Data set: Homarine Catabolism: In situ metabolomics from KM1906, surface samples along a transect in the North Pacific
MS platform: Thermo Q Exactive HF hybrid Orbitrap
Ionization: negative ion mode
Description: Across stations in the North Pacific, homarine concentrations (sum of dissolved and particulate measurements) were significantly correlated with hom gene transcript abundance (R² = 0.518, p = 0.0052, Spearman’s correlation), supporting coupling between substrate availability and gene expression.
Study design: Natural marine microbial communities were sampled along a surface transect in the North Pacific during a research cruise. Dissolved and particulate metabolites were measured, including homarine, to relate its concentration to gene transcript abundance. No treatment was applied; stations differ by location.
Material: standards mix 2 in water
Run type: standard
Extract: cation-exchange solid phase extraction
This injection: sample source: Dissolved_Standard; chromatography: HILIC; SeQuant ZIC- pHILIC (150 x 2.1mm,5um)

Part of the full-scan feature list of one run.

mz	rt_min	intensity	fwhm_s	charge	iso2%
95.024	0.11	6.2e4	9	-	-
132.056	0.12	2.5e5	8	-	-
334.896	0.12	2.5e5	4	-	-
144.975	0.12	2.4e5	6	-	-
166.957	0.12	1.9e5	6	-	-
94.994	0.12	1.2e5	4	-	-
145.051	0.12	1.2e5	7	-	-
74.024	0.12	1.1e5	8	-	-
123.055	0.12	8.0e4	7	-	-
61.017	0.14	3.5e5	16	-	-
204.913	0.14	1.9e5	17	-	-
400.867	0.14	1.5e5	6	-	-
118.917	0.14	1.4e5	22	-	-
116.958	0.14	1.3e5	8	-	-
101.980	0.14	1.1e5	5	-	-
310.877	0.14	1.0e5	16	-	-
145.970	0.14	9.1e4	8	-	-
416.842	0.14	9.1e4	4	-	-
82.960	0.15	1.0e5	14	-	-
182.931	0.15	7.0e4	7	-	-
91.021	0.17	3.3e5	66	-	-
212.240	0.17	2.0e5	14	-	-
281.249	0.17	1.6e5	52	-	-
61.115	0.17	1.6e5	8	-	-
325.184	0.17	1.3e5	9	-	-
107.035	0.19	2.8e5	8	-	-
82.040	0.19	2.4e5	5	-	-
91.029	0.19	2.3e5	9	-	-
117.018	0.19	1.9e5	16	-	-
171.138	0.19	1.3e5	11	-	-
235.953	0.19	1.0e5	17	-	-
121.051	0.19	9.5e4	7	-	-
171.066	0.19	7.1e4	6	-	-
184.967	0.20	9.1e4	18	-	-
139.975	0.20	8.3e4	15	-	-
124.011	0.20	6.1e4	8	-	-
227.126	0.22	1.1e5	7	-	-
61.000	0.25	3.5e5	14	-	-
61.969	0.25	7.0e4	6	-	-
164.020	0.26	6.3e4	11	-	-
